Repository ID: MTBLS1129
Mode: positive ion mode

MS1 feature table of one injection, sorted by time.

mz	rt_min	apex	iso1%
692.870	3.15	4.2e3	74
229.142	3.15	2.2e4	11
724.342	3.15	4.2e3	71
217.107	3.16	6.9e3	-
239.088	3.16	2.3e4	10
904.885	3.16	1.3e4	81
260.185	3.16	7.2e3	-
616.243	3.16	7.0e3	84
923.857	3.16	4.2e3	94
905.385	3.17	1.1e4	56
572.830	3.17	6.5e3	58
541.242	3.17	3.7e3	96
495.600	3.17	4.8e3	72
383.168	3.17	4.0e3	23
118.065	3.18	5.6e3	-
565.291	3.18	5.2e3	97
581.290	3.18	4.1e3	30
241.105	3.19	1.0e4	-
863.810	3.19	6.4e3	-
863.407	3.19	5.1e3	26
477.305	3.19	4.5e3	62
521.805	3.20	7.8e3	61
863.605	3.20	5.8e3	-
837.999	3.20	7.0e3	-
838.400	3.20	4.2e3	-
837.797	3.21	6.4e3	15
838.198	3.21	5.9e3	-
735.065	3.21	3.9e3	134
503.246	3.22	9.6e3	55
503.494	3.22	9.1e3	-
670.658	3.22	8.7e3	101
430.242	3.22	2.1e4	18
271.117	3.22	6.0e3	-
854.406	3.22	5.1e3	65
548.792	3.22	3.7e3	59
854.811	3.23	1.0e4	-
855.012	3.23	8.6e3	-
854.609	3.23	8.1e3	24
855.213	3.23	5.3e3	-
855.409	3.23	3.9e3	-
553.674	3.23	3.7e3	-
689.900	3.24	1.9e4	70
279.092	3.24	7.8e3	-
843.408	3.24	1.6e4	-
843.808	3.24	8.7e3	-
843.608	3.25	1.3e4	-
843.208	3.25	1.2e4	23
843.007	3.25	5.7e3	85
850.998	3.25	4.7e3	-
817.797	3.25	1.7e4	-
818.192	3.25	7.8e3	-
825.388	3.25	4.9e3	-
825.183	3.25	4.4e3	-
817.595	3.26	1.5e4	16
817.996	3.26	1.4e4	-
818.199	3.26	9.4e3	-
633.337	3.26	7.8e3	58
817.396	3.26	7.2e3	74
215.049	3.26	6.0e3	-
818.390	3.26	5.6e3	-
540.262	3.26	4.9e3	-
545.555	3.26	3.9e3	-
622.348	3.26	1.6e4	69
339.048	3.26	9.6e3	-
450.040	3.26	6.6e3	20
427.884	3.26	5.1e3	72
472.022	3.26	4.5e3	-
540.011	3.26	4.0e3	65
641.824	3.26	4.0e3	43
625.648	3.26	3.6e3	87
259.203	3.27	1.3e4	-
272.936	3.28	8.9e3	-
613.777	3.29	4.1e3	-
613.526	3.29	4.0e3	51
203.063	3.30	8.3e3	-
581.287	3.30	4.3e3	52
548.311	3.30	3.8e3	81
758.426	3.30	6.9e3	35
167.549	3.30	3.6e3	-
299.108	3.31	3.2e4	11
550.628	3.31	5.9e3	86
315.078	3.31	4.8e3	-
406.653	3.31	3.7e3	45
642.312	3.31	3.6e3	-
471.941	3.31	5.1e3	108
736.880	3.31	4.4e3	-
649.324	3.31	4.4e3	84
279.096	3.32	7.4e3	-
285.131	3.32	1.1e4	12
725.014	3.33	8.9e3	-
869.813	3.33	8.8e3	-
870.013	3.33	8.2e3	-
724.850	3.33	6.8e3	106
870.215	3.33	5.3e3	-
725.348	3.33	4.9e3	-
369.146	3.33	4.3e3	-
987.727	3.33	2.8e4	10
987.477	3.33	2.3e4	97
185.115	3.33	1.4e4	-
988.229	3.33	1.3e4	-
987.225	3.33	1.1e4	-
869.613	3.33	6.8e3	34
797.972	3.33	5.3e3	-
797.774	3.33	4.4e3	-
247.086	3.33	4.1e3	-
790.387	3.33	4.1e3	-
798.173	3.33	4.0e3	-
996.965	3.33	3.8e3	88
845.966	3.34	1.1e4	-
651.054	3.34	7.5e3	-
769.517	3.34	7.1e3	-
608.971	3.34	5.9e3	94
705.141	3.34	1.5e4	-
705.309	3.34	1.2e4	-
705.478	3.34	6.4e3	-
939.738	3.34	5.1e3	-
769.606	3.34	5.0e3	-
651.207	3.34	4.7e3	-
611.977	3.34	3.7e3	113
858.209	3.35	2.7e4	20
715.344	3.35	2.2e4	112
858.812	3.35	2.0e4	-
859.013	3.35	1.1e4	-
846.066	3.35	1.1e4	-
715.175	3.35	1.0e4	49
846.168	3.35	9.5e3	-
866.201	3.35	6.9e3	-
721.835	3.35	5.2e3	75
766.852	3.35	4.0e3	-
858.411	3.35	3.1e4	9
858.609	3.35	2.9e4	-
715.509	3.35	2.5e4	67
858.007	3.35	1.1e4	-
772.442	3.35	1.0e4	31
272.933	3.35	9.1e3	-
865.999	3.35	8.4e3	-
865.796	3.35	7.4e3	32
721.668	3.35	5.5e3	99
859.209	3.35	5.2e3	-
866.398	3.35	5.0e3	-
846.370	3.35	4.7e3	-
750.462	3.36	3.3e4	34
769.243	3.36	1.9e4	-
832.397	3.36	7.9e3	-
592.370	3.36	7.6e3	31
846.466	3.36	3.8e3	-
832.797	3.36	2.0e4	8
240.150	3.36	1.7e4	-
833.000	3.36	1.6e4	-
832.598	3.36	1.5e4	18
694.166	3.36	1.3e4	-
694.001	3.36	1.2e4	96
678.849	3.36	1.1e4	73
536.279	3.36	8.4e3	62
694.501	3.36	8.3e3	-
833.397	3.36	6.8e3	-
693.831	3.36	5.4e3	50
840.388	3.36	4.7e3	-
840.590	3.36	4.3e3	-
840.188	3.36	3.9e3	-
769.700	3.36	3.8e3	-
833.198	3.37	1.1e4	-
680.881	3.37	4.2e3	-
942.393	3.37	3.2e4	82
961.363	3.37	4.5e3	105
641.249	3.38	1.3e4	94
940.066	3.38	1.1e4	-
628.600	3.38	5.3e3	86
481.189	3.38	4.5e3	59
481.439	3.38	4.2e3	32
653.896	3.38	3.7e3	87
940.297	3.39	5.7e3	-
887.835	3.39	5.3e3	-
998.815	3.39	1.2e4	-
940.179	3.39	9.2e3	-
726.917	3.39	5.4e3	44
887.945	3.39	5.2e3	-
999.065	3.39	4.4e3	-
991.440	3.40	4.9e3	-
165.045	3.40	3.7e3	-
998.939	3.41	6.5e3	-
809.914	3.41	4.6e3	88
991.318	3.41	7.2e3	-
185.022	3.42	7.6e3	-
655.341	3.42	5.2e3	49
933.065	3.42	5.1e3	-
933.179	3.42	3.6e3	-
991.503	3.42	3.9e3	-
203.063	3.43	1.1e4	-
805.187	3.44	3.3e4	15
805.588	3.44	3.1e4	4
805.789	3.44	2.0e4	-
804.987	3.44	1.5e4	81
812.975	3.44	7.9e3	-
873.943	3.44	7.6e3	103
813.174	3.44	6.3e3	-
812.775	3.44	6.0e3	23
813.378	3.44	4.6e3	-
677.483	3.44	4.3e3	101
707.951	3.45	6.5e3	116
677.648	3.45	4.1e3	45
723.408	3.45	3.6e3	-
272.936	3.46	9.3e3	-
769.121	3.46	4.0e3	143
615.901	3.47	1.0e4	-
615.701	3.47	1.0e4	-
616.101	3.47	6.5e3	-
615.500	3.47	6.2e3	35
769.376	3.47	6.0e3	70
555.353	3.47	4.5e3	52
723.665	3.47	4.2e3	-
616.304	3.47	4.2e3	-
750.459	3.48	7.1e3	35
724.852	3.48	6.8e3	-
869.624	3.48	5.7e3	-
869.421	3.48	4.9e3	28
870.022	3.48	4.3e3	-
869.824	3.48	5.9e3	-
723.935	3.48	3.7e3	-
304.247	3.49	1.2e4	-
724.683	3.49	4.8e3	89
835.000	3.49	4.0e3	-
331.209	3.50	9.0e3	17
577.368	3.50	5.2e3	51
878.345	3.50	4.4e3	89
318.876	3.52	9.8e3	-
231.908	3.52	7.5e3	-
151.035	3.52	6.8e3	-
748.446	3.53	3.2e4	32
255.945	3.53	2.2e4	-
167.012	3.53	1.8e4	-
599.379	3.53	5.3e3	58
763.432	3.54	8.0e3	105
171.149	3.54	1.6e4	10
621.391	3.55	5.8e3	64
712.051	3.55	4.4e3	103
219.214	3.56	1.0e4	-
648.766	3.56	1.1e4	66
816.598	3.56	7.2e3	-
816.398	3.56	6.0e3	22
816.796	3.56	5.7e3	-
257.979	3.57	6.7e3	-
643.401	3.57	5.2e3	67
629.792	3.57	5.0e3	58
817.000	3.57	4.0e3	-
643.407	3.57	5.8e3	60
272.933	3.58	9.6e3	-
665.419	3.60	5.6e3	63
613.341	3.60	1.3e4	62
725.846	3.60	6.4e3	84
733.828	3.60	5.4e3	83
706.870	3.61	1.9e4	74
714.858	3.61	1.8e4	78
476.907	3.61	1.4e4	77
970.423	3.61	5.8e3	94
717.865	3.61	4.1e3	95
894.901	3.61	7.9e3	-
894.650	3.61	7.0e3	83
998.500	3.61	6.2e3	-
998.700	3.61	5.0e3	-
998.294	3.61	4.8e3	-
894.395	3.61	4.0e3	-
998.095	3.61	3.7e3	47
895.399	3.61	3.7e3	-
825.446	3.62	1.3e4	38
279.092	3.62	7.8e3	-
257.975	3.62	6.5e3	-
687.433	3.62	5.8e3	67
998.302	3.62	5.5e3	-
832.083	3.62	4.2e3	69
720.452	3.62	2.6e4	33
149.060	3.62	1.8e4	10
742.433	3.62	8.9e3	33
118.065	3.62	7.7e3	-
236.168	3.62	7.0e3	18
295.049	3.62	5.4e3	-
199.130	3.62	5.3e3	-
217.104	3.63	7.9e3	-
156.041	3.63	5.0e3	-
576.374	3.63	9.4e3	28
732.453	3.64	1.1e4	36
574.357	3.64	6.9e3	27
646.574	3.64	6.6e3	54
709.445	3.64	5.6e3	70
646.320	3.64	4.6e3	127
456.186	3.64	5.2e3	40
126.989	3.64	4.3e3	-
703.573	3.65	5.1e3	47
731.455	3.66	5.9e3	77
493.650	3.66	4.3e3	76
234.203	3.66	4.1e3	-
257.979	3.67	6.8e3	-
753.469	3.67	4.9e3	78
508.325	3.68	5.9e3	77
256.954	3.68	3.8e3	-
737.399	3.68	5.0e3	-
884.682	3.68	4.3e3	-
82.014	3.68	3.7e3	-
257.975	3.69	6.8e3	-
884.877	3.69	3.6e3	-
523.000	3.69	5.5e3	79
775.484	3.69	5.5e3	70
90.526	3.69	4.6e3	-
218.151	3.71	4.4e3	-
537.674	3.71	5.8e3	82
797.498	3.71	4.3e3	81
61.008	3.72	3.9e3	-
913.400	3.72	4.0e3	-
552.352	3.73	6.9e3	73
913.648	3.73	4.1e3	-
732.451	3.73	3.8e3	-
819.510	3.73	3.7e3	-
567.029	3.75	6.3e3	87
337.228	3.75	6.1e3	25
581.703	3.76	6.0e3	94
264.121	3.76	6.6e3	-
326.084	3.76	4.7e3	-
272.933	3.77	1.0e4	-
914.092	3.77	7.7e3	-
761.914	3.77	6.5e3	74
596.378	3.77	6.2e3	81
914.292	3.78	5.4e3	-
761.747	3.78	5.2e3	123
184.003	3.78	1.1e4	-
257.979	3.78	6.7e3	-
913.896	3.78	5.3e3	42
914.496	3.78	4.2e3	-
761.586	3.79	5.5e3	-
611.054	3.79	4.3e3	117
385.147	3.79	1.2e4	18
112.978	3.79	1.2e4	-
124.086	3.79	6.2e3	-
282.907	3.79	4.0e3	-
505.723	3.80	4.6e3	54
239.966	3.80	1.1e4	18
625.728	3.80	4.4e3	83
81.521	3.81	1.2e4	-
640.401	3.82	4.2e3	95
720.451	3.82	3.1e4	35
742.434	3.83	2.5e4	33
676.797	3.83	9.8e3	66
657.823	3.83	6.6e3	65
315.176	3.83	4.9e3	-
204.174	3.83	4.4e3	-
562.358	3.83	4.3e3	29
732.553	3.83	3.6e3	-
780.551	3.83	4.1e3	56
655.080	3.83	3.7e3	87
758.568	3.84	1.4e4	40
158.961	3.85	7.1e3	-
171.993	3.85	4.2e3	-
669.755	3.85	3.6e3	91
732.454	3.86	1.0e4	36
540.353	3.87	3.5e4	26
756.730	3.87	3.4e4	-
735.093	3.87	3.4e4	41
698.446	3.87	2.8e4	44
740.476	3.87	1.7e4	54
574.358	3.87	1.5e4	27
353.232	3.87	8.9e3	24
736.241	3.87	6.0e3	57
386.711	3.87	5.4e3	47
320.672	3.87	4.3e3	48
393.221	3.87	3.9e3	-
317.211	3.87	3.7e3	-
772.425	3.87	3.6e4	31
399.768	3.87	3.9e3	-
219.896	3.87	3.8e3	-
748.446	3.89	3.3e4	33
770.428	3.89	6.0e3	42
398.762	3.89	3.9e3	-
551.101	3.89	3.8e3	-
743.131	3.89	3.6e3	87
784.582	3.90	5.8e3	50
562.109	3.90	4.8e3	-
561.856	3.90	3.8e3	76
573.114	3.91	5.1e3	-
560.379	3.91	5.1e3	-
704.457	3.91	9.1e3	34
572.863	3.91	4.6e3	76
726.435	3.91	3.8e3	-
583.871	3.92	5.4e3	82
584.119	3.93	5.9e3	36
585.358	3.93	3.9e3	-
595.128	3.93	8.4e3	-
480.336	3.93	4.6e3	-
594.877	3.94	6.8e3	90
596.367	3.94	4.5e3	-
596.116	3.94	4.2e3	83
787.152	3.94	4.1e3	113
773.152	3.94	3.6e3	-
606.136	3.94	1.0e4	-
605.883	3.94	8.4e3	89
607.373	3.94	6.2e3	-
607.121	3.94	5.0e3	80
282.903	3.94	4.0e3	-
760.581	3.95	1.4e4	-
801.832	3.95	4.6e3	111
617.142	3.95	1.3e4	-
616.889	3.95	9.8e3	87
